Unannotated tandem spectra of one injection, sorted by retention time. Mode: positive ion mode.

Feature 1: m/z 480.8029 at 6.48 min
137.0592 = 100, 138.0633 = 15, 177.0565 = 5, 184.0730 = 4, 228.1287 = 6, 246.1361 = 14, 264.1451 = 15, 327.1981 = 11, 327.6973 = 12, 346.1685 = 16, 364.1798 = 60, 365.1801 = 10, 382.1930 = 9

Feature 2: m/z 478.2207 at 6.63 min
215.0655 = 2, 247.0967 = 2, 259.0962 = 8, 260.0995 = 2, 275.0935 = 2, 276.0942 = 2, 287.0922 = 32, 288.0953 = 12, 289.0978 = 11, 478.2204 = 100

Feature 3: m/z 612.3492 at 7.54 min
510.2820 = 86, 511.2871 = 30, 512.2916 = 5, 612.3501 = 100

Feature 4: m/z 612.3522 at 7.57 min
119.0873 = 6, 137.0571 = 7, 259.0967 = 8, 271.0988 = 17, 273.1115 = 27, 274.1134 = 6, 317.2087 = 7, 319.1649 = 11, 319.2260 = 100, 320.2318 = 12, 320.2616 = 13, 337.2082 = 6, 428.2486 = 14, 440.2442 = 7, 510.2838 = 30, 511.2876 = 16, 612.3535 = 25

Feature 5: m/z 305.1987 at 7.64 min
136.0517 = 62, 137.0598 = 13, 170.1544 = 4, 211.0748 = 11, 213.0549 = 4, 228.0771 = 7, 241.0847 = 4, 243.1005 = 4, 259.0968 = 17, 271.0967 = 100, 272.1005 = 14, 273.1085 = 5

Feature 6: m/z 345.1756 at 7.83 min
161.0115 = 5, 219.0153 = 10, 283.2632 = 100, 284.2675 = 72, 299.1921 = 9, 317.1975 = 25

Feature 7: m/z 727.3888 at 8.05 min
97.0292 = 1, 133.0868 = 1, 167.0300 = 1, 184.0740 = 1, 237.2238 = 1, 238.2250 = 1, 287.1116 = 3, 288.1089 = 1, 377.2677 = 1, 463.2678 = 7, 464.2703 = 1, 481.2778 = 16, 482.2831 = 5, 483.2833 = 1, 499.2669 = 1, 589.5546 = 5, 590.5524 = 2, 727.3870 = 100

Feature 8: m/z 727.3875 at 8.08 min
97.0287 = 1, 127.0388 = 1, 167.0297 = 2, 237.2189 = 1, 269.1032 = 1, 287.1124 = 2, 377.2684 = 3, 421.2576 = 1, 463.2667 = 6, 464.2697 = 1, 481.2036 = 1, 481.2780 = 15, 482.2829 = 3, 483.2874 = 1, 589.5548 = 4, 590.5574 = 2, 727.3873 = 100

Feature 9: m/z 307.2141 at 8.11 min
136.0526 = 100, 137.0594 = 66, 138.0616 = 9, 172.1689 = 48, 173.1744 = 7, 183.0767 = 6, 185.0602 = 5, 196.0535 = 6, 199.0762 = 7, 211.0771 = 15, 213.0541 = 12, 227.0716 = 8, 228.0767 = 8, 241.0839 = 18, 259.0958 = 21, 271.0976 = 63, 272.0977 = 11, 273.1115 = 30

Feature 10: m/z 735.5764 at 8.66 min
184.0732 = 100, 185.0770 = 5, 379.2840 = 40, 380.2892 = 19, 591.5604 = 10, 732.5336 = 5, 733.4876 = 4

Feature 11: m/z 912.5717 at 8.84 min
255.0988 = 22, 283.0189 = 100, 395.1481 = 39, 405.1358 = 17, 407.1429 = 18, 409.1650 = 48, 410.1689 = 14, 422.2308 = 17, 574.2785 = 57, 575.2831 = 20, 576.2876 = 16, 591.3041 = 25, 629.5506 = 15, 655.5690 = 22, 656.5667 = 12, 743.4297 = 29, 744.4202 = 12, 912.5688 = 20

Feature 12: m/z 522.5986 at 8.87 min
184.0761 = 2, 227.1291 = 2, 270.3118 = 3, 522.5965 = 100

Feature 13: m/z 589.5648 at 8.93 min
137.0618 = 5, 306.2777 = 24, 307.2845 = 6, 331.2146 = 11, 569.4196 = 8, 587.4257 = 100, 587.5483 = 13

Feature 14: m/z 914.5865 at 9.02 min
255.1020 = 88, 283.0178 = 79, 395.1497 = 67, 407.1494 = 32, 409.1644 = 100, 410.1697 = 22, 422.2292 = 23, 574.2783 = 80, 575.2858 = 38, 576.2945 = 22, 591.3062 = 67, 592.3080 = 22, 593.3196 = 20, 655.5699 = 47, 743.4251 = 23, 745.4410 = 43, 746.4432 = 22, 914.5788 = 25

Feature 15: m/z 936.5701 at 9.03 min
184.0739 = 1, 283.0172 = 2, 933.5818 = 1, 934.5302 = 1, 936.5695 = 100

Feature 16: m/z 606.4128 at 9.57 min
137.0588 = 1, 252.2010 = 1, 326.1730 = 3, 349.1955 = 1, 603.4407 = 1, 604.4307 = 1, 606.4126 = 100

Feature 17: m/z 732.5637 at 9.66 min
137.0623 = 12, 184.0739 = 100, 185.0746 = 5, 262.2549 = 11, 263.2392 = 5, 280.2635 = 20, 298.2737 = 11, 308.2242 = 5, 534.4913 = 10, 535.5008 = 5, 552.4976 = 35, 553.5021 = 16, 570.5095 = 23, 571.5138 = 9, 589.5577 = 26, 590.5571 = 8, 728.9951 = 9, 729.4921 = 9

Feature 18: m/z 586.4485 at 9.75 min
133.1001 = 5, 137.0589 = 100, 138.0615 = 8, 153.1287 = 9, 170.1517 = 6, 306.2066 = 9, 313.2749 = 5, 333.2046 = 12, 558.0076 = 7, 583.3589 = 9, 583.4128 = 5, 584.3971 = 10

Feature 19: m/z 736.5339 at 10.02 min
124.0881 = 1, 184.0735 = 19, 185.0753 = 2, 734.5059 = 1, 734.5710 = 3, 736.5339 = 100

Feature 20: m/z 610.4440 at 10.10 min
119.0866 = 5, 184.0728 = 7, 328.1884 = 15, 329.1903 = 6, 335.2113 = 4, 607.4343 = 3, 607.4769 = 7, 608.4260 = 4, 608.4749 = 6, 610.4436 = 100

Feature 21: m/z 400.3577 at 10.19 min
103.0537 = 13, 115.0553 = 3, 130.0644 = 46, 131.0486 = 3, 148.0754 = 65, 149.0771 = 5, 400.3568 = 100

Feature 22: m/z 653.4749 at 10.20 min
109.1009 = 1, 299.2002 = 1, 317.2088 = 6, 318.2084 = 1, 337.2762 = 2, 339.2765 = 1, 373.2386 = 3, 374.2349 = 1, 543.4057 = 1, 615.4634 = 1, 650.4948 = 1, 651.4645 = 3, 653.4744 = 100

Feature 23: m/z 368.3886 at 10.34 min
121.0994 = 2, 124.9996 = 3, 144.1378 = 24, 149.1327 = 2, 184.0716 = 7, 236.2374 = 7, 284.2946 = 3, 368.3893 = 100

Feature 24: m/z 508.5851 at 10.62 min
254.2482 = 3, 254.2852 = 2, 270.3169 = 2, 284.1986 = 1, 448.4913 = 1, 492.5479 = 3, 493.5622 = 2, 508.5812 = 100

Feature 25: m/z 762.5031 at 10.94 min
120.9654 = 7, 164.0077 = 17, 184.0732 = 100, 185.0762 = 6, 599.5025 = 8, 621.4860 = 13, 622.4919 = 6, 719.4598 = 9, 760.5867 = 5, 762.5046 = 13

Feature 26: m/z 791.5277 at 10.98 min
184.0738 = 15, 185.0758 = 3, 265.2522 = 1, 313.2705 = 1, 337.2761 = 1, 339.2890 = 1, 511.2861 = 7, 512.2914 = 1, 529.3092 = 1, 535.2894 = 9, 536.2927 = 4, 605.5547 = 7, 606.5505 = 4, 607.5638 = 1, 615.4960 = 4, 788.6140 = 1, 789.5609 = 1, 791.5264 = 100

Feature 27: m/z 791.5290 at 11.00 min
125.0017 = 6, 146.9817 = 7, 184.0735 = 100, 185.0763 = 13, 339.2895 = 8, 341.3068 = 5, 511.2942 = 4, 535.2928 = 13, 601.5264 = 4, 603.5334 = 6, 605.5521 = 41, 606.5504 = 15, 607.5588 = 8, 788.6052 = 11, 789.5521 = 9, 789.6187 = 4, 789.6649 = 7, 791.5285 = 80

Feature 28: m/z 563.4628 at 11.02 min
282.2800 = 5, 310.3131 = 6, 520.5800 = 7, 521.5852 = 4, 560.5195 = 6, 561.3286 = 8, 561.4510 = 15, 563.4636 = 100

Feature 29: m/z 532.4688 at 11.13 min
164.0807 = 4, 165.0926 = 3, 204.1372 = 3, 254.2470 = 3, 270.3134 = 3, 276.2299 = 16, 430.3806 = 3, 532.4694 = 100

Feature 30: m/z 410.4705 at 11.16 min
135.1182 = 3, 158.1548 = 4, 186.1835 = 3, 186.2172 = 4, 408.4241 = 10, 410.4717 = 100

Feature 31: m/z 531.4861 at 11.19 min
531.3716 = 9, 531.4031 = 9, 531.4874 = 100

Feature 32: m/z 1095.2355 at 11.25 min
135.1144 = 2, 265.2529 = 3, 283.2616 = 2, 289.2491 = 2, 307.2621 = 16, 308.2654 = 2, 309.2799 = 46, 310.2819 = 12, 311.2940 = 2, 1092.2604 = 5, 1092.7684 = 7, 1093.2552 = 4, 1095.2388 = 100

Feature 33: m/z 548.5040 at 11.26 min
226.2521 = 41, 227.2557 = 5, 268.2635 = 100, 269.2672 = 20, 286.2744 = 13

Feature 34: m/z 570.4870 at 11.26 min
121.1030 = 2, 290.2447 = 4, 567.3688 = 2, 570.4839 = 100

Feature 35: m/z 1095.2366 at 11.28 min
265.2496 = 2, 307.2622 = 14, 308.2694 = 3, 309.2312 = 2, 309.2796 = 44, 310.2839 = 7, 1092.2621 = 4, 1092.7566 = 5, 1093.2661 = 3, 1095.2366 = 100

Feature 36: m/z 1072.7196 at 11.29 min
263.2340 = 4, 265.2549 = 5, 283.2597 = 3, 307.2632 = 20, 308.2686 = 6, 309.2784 = 64, 310.2820 = 14, 311.2844 = 3, 789.5319 = 3, 1069.2062 = 4, 1070.2452 = 9, 1070.7421 = 10, 1072.7222 = 100

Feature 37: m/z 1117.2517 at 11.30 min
263.2345 = 2, 265.2475 = 4, 307.2640 = 20, 308.2664 = 5, 309.2792 = 47, 310.2802 = 16, 335.2945 = 3, 393.2108 = 2, 1094.7388 = 2, 1114.2637 = 5, 1114.7676 = 6, 1115.2667 = 6, 1117.2507 = 100

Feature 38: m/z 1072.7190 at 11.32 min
263.2321 = 6, 307.2616 = 23, 308.2658 = 3, 309.2343 = 4, 309.2781 = 77, 310.2806 = 14, 569.4042 = 4, 1070.2306 = 8, 1070.7460 = 10, 1072.7219 = 100

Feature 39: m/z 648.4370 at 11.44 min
322.1922 = 5, 447.2867 = 3, 467.3150 = 4, 505.3140 = 4, 563.3666 = 4, 587.4628 = 3, 645.5174 = 6, 646.4951 = 6, 648.4392 = 100

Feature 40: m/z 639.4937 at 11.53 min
283.2663 = 3, 639.4942 = 100

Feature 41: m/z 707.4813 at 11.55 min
90.9760 = 8, 639.4945 = 100, 640.5038 = 47, 641.4979 = 10, 704.5777 = 5

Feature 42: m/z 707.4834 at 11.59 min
639.4989 = 100, 640.4991 = 56, 641.5031 = 16, 705.4600 = 4, 705.5244 = 6

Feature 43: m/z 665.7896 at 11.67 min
371.2451 = 99, 475.3094 = 100

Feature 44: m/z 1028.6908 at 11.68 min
307.2652 = 19, 308.2666 = 5, 309.2797 = 51, 310.2848 = 16, 973.2999 = 4, 1024.6929 = 6, 1025.1897 = 13, 1025.7067 = 5, 1026.2001 = 9, 1026.6780 = 4, 1026.7224 = 8, 1028.6946 = 100

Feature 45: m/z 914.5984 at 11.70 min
265.2532 = 4, 283.2618 = 4, 305.9790 = 5, 309.2783 = 78, 310.2829 = 16, 852.6569 = 5, 891.2468 = 4, 911.5225 = 6, 911.6763 = 4, 912.6145 = 7, 914.5971 = 100

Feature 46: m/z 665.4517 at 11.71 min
409.2733 = 81, 423.2671 = 58, 447.2897 = 56, 475.2768 = 66, 545.3578 = 50, 563.3763 = 48, 601.4893 = 100, 651.7784 = 77, 663.5137 = 97

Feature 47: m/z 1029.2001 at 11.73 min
307.2627 = 12, 308.2709 = 4, 309.2785 = 39, 310.2820 = 6, 311.2828 = 3, 657.4553 = 2, 914.2287 = 2, 972.9611 = 3, 973.2952 = 3, 973.6221 = 3, 1025.6847 = 4, 1026.1954 = 5, 1026.7207 = 4, 1027.2207 = 3, 1027.6697 = 3, 1029.1964 = 100

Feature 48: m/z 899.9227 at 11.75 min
121.1022 = 3, 247.2415 = 4, 265.2527 = 4, 283.2636 = 4, 309.2781 = 81, 310.2834 = 18, 834.5519 = 3, 876.5715 = 6, 876.9020 = 4, 897.6725 = 8, 898.2607 = 4, 899.9219 = 100

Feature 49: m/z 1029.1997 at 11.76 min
307.2607 = 10, 308.2638 = 2, 309.2769 = 37, 310.2830 = 7, 311.2855 = 2, 928.9372 = 2, 929.9383 = 2, 972.9633 = 3, 973.6375 = 3, 1025.1996 = 2, 1025.7000 = 3, 1026.2184 = 6, 1026.7128 = 5, 1027.2175 = 5, 1029.1976 = 100

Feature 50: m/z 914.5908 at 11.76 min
283.2655 = 4, 305.9807 = 7, 306.9818 = 4, 309.2793 = 72, 310.2818 = 16, 833.5502 = 3, 852.6501 = 3, 856.5723 = 4, 861.9048 = 6, 862.2467 = 3, 891.2530 = 6, 891.5894 = 3, 891.9163 = 3, 900.2442 = 3, 911.5862 = 5, 912.5249 = 4, 912.9479 = 4, 914.5981 = 100

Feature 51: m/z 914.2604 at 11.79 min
81.0694 = 6, 124.0844 = 6, 305.9821 = 8, 309.2776 = 96, 310.2785 = 18, 613.4289 = 5, 685.4423 = 5, 701.4766 = 5, 877.5788 = 6, 891.2509 = 12, 899.9127 = 7, 911.5308 = 6, 911.9261 = 5, 914.2643 = 100

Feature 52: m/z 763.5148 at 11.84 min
101.0711 = 89, 102.0736 = 8, 164.0058 = 5, 184.0733 = 100, 185.0771 = 6

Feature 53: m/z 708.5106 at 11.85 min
439.2053 = 12, 495.2678 = 67, 496.2682 = 26, 551.3293 = 82, 552.3328 = 29, 553.3309 = 7, 607.3928 = 100, 608.3943 = 34, 609.4029 = 9, 663.4544 = 77, 664.4523 = 43, 665.4679 = 5, 686.4517 = 4, 708.5110 = 7

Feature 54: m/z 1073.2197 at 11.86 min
265.2531 = 3, 307.2622 = 9, 308.2690 = 4, 309.2786 = 36, 310.2837 = 8, 1037.7137 = 2, 1070.2341 = 4, 1070.7427 = 8, 1071.2365 = 3, 1073.2229 = 100

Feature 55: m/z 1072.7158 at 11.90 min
265.2493 = 2, 307.2633 = 14, 309.2780 = 47, 310.2817 = 12, 311.2852 = 2, 353.3028 = 3, 437.2354 = 2, 481.2452 = 3, 525.3738 = 3, 569.3929 = 2, 613.4319 = 3, 899.9215 = 2, 900.2523 = 2, 914.9319 = 2, 1029.1943 = 3, 1070.2566 = 5, 1070.7356 = 4, 1072.7225 = 100

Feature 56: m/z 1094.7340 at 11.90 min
307.2614 = 17, 308.2710 = 4, 309.2764 = 45, 310.2852 = 11, 351.2928 = 4, 810.5905 = 4, 811.6096 = 4, 1007.6885 = 6, 1016.1924 = 3, 1029.1927 = 7, 1029.7045 = 4, 1092.2412 = 4, 1092.7427 = 8, 1094.7358 = 100

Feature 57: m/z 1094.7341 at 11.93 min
265.2506 = 4, 307.2637 = 14, 309.2797 = 48, 310.2823 = 13, 810.5930 = 11, 811.6028 = 9, 812.6107 = 5, 1006.6865 = 4, 1007.1896 = 10, 1028.6777 = 4, 1029.1985 = 4, 1092.2375 = 6, 1092.7781 = 4, 1094.7384 = 100

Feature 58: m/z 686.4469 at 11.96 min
90.9783 = 5, 417.2395 = 7, 615.4976 = 59, 616.5007 = 44, 617.4976 = 10, 671.1033 = 4, 686.4477 = 100

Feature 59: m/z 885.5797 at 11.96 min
247.2426 = 5, 309.2781 = 87, 310.2848 = 12, 311.2876 = 4, 789.5530 = 4, 862.2287 = 3, 862.5831 = 4, 883.5919 = 4, 885.5822 = 100

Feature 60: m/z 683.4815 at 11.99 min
90.9779 = 4, 615.4960 = 100, 616.4401 = 4, 616.4982 = 42, 617.5080 = 8

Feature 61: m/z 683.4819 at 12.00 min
90.9767 = 9, 615.4958 = 100, 616.4976 = 52, 617.5052 = 7

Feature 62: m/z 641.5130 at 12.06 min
639.4120 = 6, 641.5119 = 100

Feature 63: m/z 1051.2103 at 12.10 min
307.2624 = 13, 308.2678 = 2, 309.2784 = 28, 310.2826 = 8, 349.1866 = 2, 984.6558 = 2, 1047.2109 = 4, 1047.7042 = 4, 1048.2352 = 5, 1048.7401 = 5, 1049.2330 = 3, 1051.2108 = 100

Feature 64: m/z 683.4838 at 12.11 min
371.2391 = 4, 438.2822 = 6, 615.4949 = 100, 616.4955 = 38, 617.5002 = 14, 681.5245 = 5

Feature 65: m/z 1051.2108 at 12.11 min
307.2621 = 9, 308.2641 = 3, 309.2787 = 31, 310.2766 = 6, 481.2578 = 3, 745.5031 = 3, 1047.1923 = 7, 1047.6996 = 8, 1048.2159 = 6, 1048.6886 = 4, 1049.2374 = 3, 1051.2058 = 100

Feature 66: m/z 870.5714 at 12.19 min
265.2484 = 4, 283.2639 = 4, 309.2785 = 49, 310.2826 = 9, 811.6010 = 2, 847.2186 = 3, 866.6646 = 47, 867.5728 = 4, 867.6718 = 59, 868.5739 = 3, 868.6687 = 23, 870.5710 = 100

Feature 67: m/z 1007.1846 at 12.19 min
135.1142 = 2, 307.2624 = 7, 309.2768 = 28, 310.2780 = 5, 855.5519 = 2, 856.2299 = 2, 870.9248 = 3, 900.2465 = 2, 1004.2012 = 4, 1004.6893 = 4, 1005.2138 = 3, 1007.1846 = 100

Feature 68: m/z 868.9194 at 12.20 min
309.2797 = 32, 310.2790 = 6, 866.6663 = 100

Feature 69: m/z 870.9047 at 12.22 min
135.1181 = 4, 146.9821 = 3, 283.2679 = 4, 309.2778 = 64, 310.2824 = 15, 311.2843 = 3, 751.5299 = 4, 810.5999 = 7, 811.6038 = 3, 847.2224 = 5, 866.6655 = 8, 867.6693 = 59, 868.5670 = 5, 868.6753 = 21, 869.2375 = 3, 870.9052 = 100

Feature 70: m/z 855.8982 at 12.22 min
247.2409 = 4, 265.2529 = 5, 283.2621 = 3, 309.2788 = 68, 310.2809 = 14, 311.2857 = 4, 569.3216 = 3, 784.5925 = 3, 785.5886 = 4, 832.2115 = 4, 832.5486 = 3, 832.8846 = 3, 852.5402 = 3, 852.6057 = 4, 853.5604 = 5, 853.8907 = 3, 854.2244 = 4, 855.8967 = 100

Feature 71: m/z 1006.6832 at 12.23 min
265.2519 = 3, 307.2651 = 8, 308.2635 = 3, 309.2771 = 31, 310.2823 = 10, 856.5580 = 3, 870.5649 = 3, 899.5863 = 3, 900.2485 = 4, 914.6109 = 3, 1002.6434 = 5, 1002.9749 = 3, 1003.1958 = 4, 1003.3046 = 4, 1003.7036 = 3, 1004.1959 = 5, 1004.7075 = 4, 1006.6798 = 100

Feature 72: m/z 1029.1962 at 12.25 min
307.2612 = 7, 308.2668 = 4, 309.2790 = 30, 310.2818 = 7, 856.5812 = 2, 870.5822 = 2, 870.8979 = 2, 885.2321 = 2, 899.9167 = 2, 994.1661 = 2, 1025.1897 = 2, 1026.2217 = 3, 1026.7142 = 4, 1027.2014 = 2, 1029.1963 = 100

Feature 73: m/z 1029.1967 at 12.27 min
265.2528 = 2, 307.2632 = 6, 309.2791 = 23, 310.2823 = 6, 311.2850 = 2, 481.2743 = 2, 914.6062 = 1, 1026.2170 = 2, 1026.7168 = 3, 1029.1965 = 100

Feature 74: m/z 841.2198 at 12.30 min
135.1173 = 7, 146.9838 = 4, 184.0748 = 20, 224.1666 = 5, 265.2491 = 5, 283.2631 = 4, 309.2777 = 35, 310.2812 = 13, 521.4569 = 5, 810.5994 = 4, 811.5893 = 4, 817.8809 = 4, 838.2159 = 5, 838.5469 = 5, 838.6251 = 5, 839.2264 = 4, 839.6205 = 5, 841.2211 = 100

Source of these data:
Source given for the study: food metagenome
Instrument: maXis
Study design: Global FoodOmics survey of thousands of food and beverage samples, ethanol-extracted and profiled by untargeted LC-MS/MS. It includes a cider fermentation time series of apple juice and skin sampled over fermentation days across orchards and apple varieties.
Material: food
Extract: ethanol-water
Method: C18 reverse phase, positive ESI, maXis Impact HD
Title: GFOP - Food - Plate1-26;28
Keywords: Food, Global FoodOmics, GFOP, Beverage
